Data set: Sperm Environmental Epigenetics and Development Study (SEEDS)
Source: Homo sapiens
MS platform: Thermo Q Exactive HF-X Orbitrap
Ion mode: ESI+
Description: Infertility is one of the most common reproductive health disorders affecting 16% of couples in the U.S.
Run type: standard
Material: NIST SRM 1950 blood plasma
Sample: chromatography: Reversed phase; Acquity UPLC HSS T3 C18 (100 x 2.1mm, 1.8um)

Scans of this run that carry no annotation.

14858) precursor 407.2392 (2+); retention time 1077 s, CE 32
major: m/z 86.096, 184.073, 478.329
moderate: m/z 125.000, 163.016, 336.149, 476.315, 479.335
minor: m/z 71.073, 131.002, 140.984, 155.962, 157.016, 174.991, 181.025, 185.011, 186.009, 189.006, 190.005, 203.021, 204.021, 226.039, 239.058, 335.153, 337.154, 338.165, 419.263, 500.315

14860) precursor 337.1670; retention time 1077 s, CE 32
major: m/z 170.995, 174.990, 185.012, 189.006, 202.874, 218.867, 220.884, 225.042, 337.166
moderate: m/z 131.000, 140.984, 143.001, 153.021, 157.016, 167.036, 181.053, 199.029, 203.021, 211.027, 239.058, 290.964, 308.978, 335.151
minor: m/z 165.021, 169.016, 182.995, 201.863, 219.872

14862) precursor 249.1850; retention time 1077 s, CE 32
major: m/z 249.186
minor: m/z 57.935, 96.938, 115.076, 116.985, 145.967, 146.975, 147.990, 152.985, 161.096, 189.008, 203.881, 219.881, 227.955, 233.155, 235.011, 236.962

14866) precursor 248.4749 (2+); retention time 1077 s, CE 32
major: m/z 146.973, 147.991, 159.066, 188.023, 220.443, 227.450, 227.951, 234.031
moderate: m/z 64.147, 72.937, 99.043, 99.082, 108.400, 113.060, 115.074, 148.394, 158.996, 163.038, 186.006, 189.007, 203.023, 217.010, 229.451, 233.153, 235.019, 236.456, 289.915, 302.778

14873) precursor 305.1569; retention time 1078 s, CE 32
major: m/z 202.873, 218.868, 220.884, 305.158
moderate: m/z 67.935, 201.866, 203.880, 219.875, 290.962
minor: m/z 51.940, 68.943, 84.938, 102.949, 184.864, 185.870, 200.856, 204.883, 216.890, 217.858, 221.884, 230.868, 232.882, 234.899, 236.878, 242.905, 248.877, 272.948, 291.962

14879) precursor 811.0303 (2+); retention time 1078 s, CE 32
major: m/z 502.329
moderate: m/z 184.073, 503.332, 599.505
minor: m/z 125.000, 146.982, 163.016, 181.026, 338.165, 363.986, 443.256, 476.312, 504.342, 520.232, 521.234, 528.342, 558.250, 568.511, 569.507, 600.507, 693.505, 751.581, 752.580, 838.501, 839.493, 1118.737, 1119.731, 1120.716

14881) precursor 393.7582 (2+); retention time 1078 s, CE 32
major: m/z 184.073, 384.752
moderate: m/z 86.096, 385.253
minor: m/z 60.081, 95.086, 102.091, 104.107, 125.000, 185.076, 251.123, 259.001, 260.237, 262.252, 264.268, 273.997, 277.013, 318.174, 384.253, 393.758

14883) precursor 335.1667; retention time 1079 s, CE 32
major: m/z 335.164
moderate: m/z 333.151
minor: m/z 72.937, 128.964, 157.016, 170.996, 174.991, 185.011, 189.006, 200.880, 203.018, 216.875, 218.890, 225.044, 237.057, 239.060, 255.068, 265.086, 279.090, 283.114, 285.127, 288.971, 303.139, 303.218, 306.979, 320.931, 321.230, 331.138

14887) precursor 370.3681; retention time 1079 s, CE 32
major: m/z 202.873, 304.942, 311.295, 322.952, 370.365
moderate: m/z 218.868, 220.884, 310.932, 338.164
minor: m/z 57.070, 81.070, 95.085, 190.003, 201.866, 219.869, 248.898, 286.929, 292.921, 302.771, 318.954, 324.946, 328.943, 335.393, 336.969, 340.964, 342.405, 342.888, 349.906

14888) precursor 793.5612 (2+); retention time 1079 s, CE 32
major: m/z 184.073
minor: m/z 125.000, 146.982, 502.326, 542.490, 621.479, 666.485, 725.552, 775.535, 804.547, 805.537

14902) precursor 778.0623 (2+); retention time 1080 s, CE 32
major: m/z 146.982, 595.470, 719.463
moderate: m/z 184.074, 568.505, 573.488, 621.487, 692.502, 751.574, 804.550
minor: m/z 109.101, 121.102, 146.954, 313.274, 463.225, 465.240, 569.509, 594.507, 599.506, 622.485, 693.499, 718.496, 745.478, 752.586, 805.540

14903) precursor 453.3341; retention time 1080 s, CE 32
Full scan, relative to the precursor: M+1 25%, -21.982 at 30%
major: m/z 187.037, 453.336

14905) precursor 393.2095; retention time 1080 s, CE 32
major: m/z 184.073, 384.752
moderate: m/z 86.096, 383.754, 393.205
minor: m/z 55.055, 57.070, 60.081, 81.070, 93.070, 95.085, 102.091, 104.107, 125.001, 185.076, 222.966, 251.122, 255.998, 259.002, 260.236, 262.253, 264.267, 273.995, 318.169, 384.255

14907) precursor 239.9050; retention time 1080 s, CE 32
major: m/z 90.977, 147.990, 193.996
moderate: m/z 86.096, 89.060, 105.034, 125.001, 133.087, 175.986, 199.887, 200.897, 211.988, 214.914, 217.896
minor: m/z 117.980, 166.001, 226.003

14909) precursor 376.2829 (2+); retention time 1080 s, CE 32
major: m/z 90.977, 104.107, 158.965, 266.982, 278.941, 296.952, 316.958, 348.412, 357.417, 367.275, 376.284
moderate: m/z 327.402, 362.896

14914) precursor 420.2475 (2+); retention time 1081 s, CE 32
major: m/z 86.096, 184.074, 338.166, 502.329
moderate: m/z 125.001, 163.016, 189.006, 190.004, 337.166, 476.316, 503.330, 504.344
minor: m/z 81.070, 95.085, 155.962, 171.992, 181.025, 185.012, 186.008, 203.022, 225.041, 226.040, 335.158, 336.151, 339.166, 420.244, 443.249, 500.307

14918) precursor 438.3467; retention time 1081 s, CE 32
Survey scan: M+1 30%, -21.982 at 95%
major: m/z 438.348
minor: m/z 172.050, 202.872, 218.870, 219.877, 220.879, 352.849, 360.061

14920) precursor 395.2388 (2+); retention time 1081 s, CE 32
major: m/z 86.096, 184.074, 312.149, 478.329
moderate: m/z 125.000, 163.015, 190.004, 340.181, 385.754, 450.298, 476.311, 479.333
minor: m/z 95.085, 155.962, 171.994, 174.991, 185.010, 185.077, 186.009, 189.006, 204.020, 259.002, 310.138, 313.152, 330.159, 386.252, 419.257, 451.300

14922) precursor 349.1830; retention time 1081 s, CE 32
major: m/z 349.183
minor: m/z 84.938, 139.014, 196.971, 200.879, 216.872, 218.889, 272.981, 284.937, 302.946, 320.959, 338.967

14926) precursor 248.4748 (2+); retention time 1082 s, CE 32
major: m/z 99.044, 146.974, 147.991, 159.066, 188.021, 220.445, 227.454, 227.954, 229.449, 234.031, 236.458
moderate: m/z 66.740, 96.938, 102.625, 113.364, 115.076, 152.986, 183.982, 186.006, 189.007, 220.038, 233.157, 289.917

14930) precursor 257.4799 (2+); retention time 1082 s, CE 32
major: m/z 125.026, 180.961, 194.977, 196.956, 202.886, 210.972, 218.884
moderate: m/z 67.935, 74.096, 140.069, 166.947, 182.942, 197.958, 199.875, 200.895, 201.893, 203.881, 214.968, 217.882, 219.883, 220.459, 224.988, 227.453, 242.997
minor: m/z 84.938, 118.944

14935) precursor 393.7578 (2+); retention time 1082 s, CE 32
major: m/z 86.097, 184.074, 309.152, 384.753, 478.329
moderate: m/z 125.000, 163.016, 307.136, 308.151, 327.162, 385.253, 450.300, 479.329
minor: m/z 57.070, 71.073, 95.086, 185.076, 259.000, 264.268, 305.124, 310.158, 326.163, 329.182, 337.183, 384.250, 393.758, 419.257, 476.312

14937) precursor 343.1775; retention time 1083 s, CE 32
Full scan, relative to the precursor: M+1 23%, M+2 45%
major: m/z 185.012, 189.005, 283.263, 284.267, 311.152
moderate: m/z 131.000, 143.001, 170.995, 174.990, 199.027, 203.022, 213.042, 309.137, 329.166
minor: m/z 145.016, 153.020, 157.016, 167.036, 171.030, 181.052, 195.068, 209.082, 217.036, 225.042, 240.231, 241.072, 294.957, 307.123

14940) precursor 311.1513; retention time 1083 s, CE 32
major: m/z 131.000, 170.996, 174.990, 185.012, 189.006, 199.028, 203.022, 225.042
moderate: m/z 73.047, 140.985, 143.001, 145.016, 153.022, 157.016, 167.037, 181.053, 185.046, 195.068, 209.086, 213.041, 217.037, 309.135, 311.155
minor: m/z 91.057, 171.029, 200.880, 239.059, 241.036

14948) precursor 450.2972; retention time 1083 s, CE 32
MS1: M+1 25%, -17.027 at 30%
major: m/z 86.096, 450.299
moderate: m/z 125.001, 163.015, 391.230
minor: m/z 50.031, 50.035, 71.073, 181.027, 184.074, 203.879, 274.805, 277.270, 303.811, 307.806, 419.860

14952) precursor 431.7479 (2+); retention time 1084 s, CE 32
major: m/z 86.096, 184.074, 478.329
moderate: m/z 125.000, 163.016, 419.255, 479.333
minor: m/z 71.073, 71.086, 95.085, 140.985, 155.962, 167.001, 169.978, 170.996, 174.988, 177.021, 181.025, 189.005, 190.002, 191.001, 209.009, 211.027, 237.041, 383.166, 384.168, 386.166, 550.329

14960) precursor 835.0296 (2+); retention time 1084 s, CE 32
major: m/z 184.074, 478.329, 550.330, 551.333
moderate: m/z 125.000, 163.015, 479.333, 496.234, 497.233, 623.505
minor: m/z 131.085, 181.025, 185.077, 363.985, 419.255, 491.255, 498.232, 552.339, 568.228, 624.506, 863.491, 864.487, 1118.746, 1119.733, 1120.719, 1190.757, 1191.736, 1192.725

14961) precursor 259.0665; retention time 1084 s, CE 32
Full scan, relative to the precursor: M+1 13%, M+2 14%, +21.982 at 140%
major: m/z 185.029, 215.040, 245.051
moderate: m/z 167.019, 197.029, 218.867, 219.877
minor: m/z 51.941, 67.935, 83.930, 170.119, 183.016, 199.060, 201.026, 201.867, 203.881, 212.977, 213.028, 220.884, 227.046, 231.038

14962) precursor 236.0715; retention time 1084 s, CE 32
major: m/z 107.962, 108.959, 125.972, 174.007, 176.023
moderate: m/z 51.940, 83.930, 89.951, 105.033, 106.944, 106.964, 119.951, 127.968, 130.943, 175.998, 189.957, 190.037, 207.967, 208.046, 221.951, 222.029
minor: m/z 67.935, 101.940, 121.977, 181.927, 192.919, 193.995, 198.927

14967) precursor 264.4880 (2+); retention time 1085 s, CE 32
major: m/z 227.451, 227.952, 234.460, 236.457
moderate: m/z 146.974, 220.444, 229.449, 234.961, 236.957, 243.464, 289.919
minor: m/z 57.935, 74.937, 96.938, 114.949, 128.964, 208.881, 209.879, 210.880, 211.441, 218.449, 218.951, 220.944, 229.951, 241.861, 243.967, 249.871, 271.908
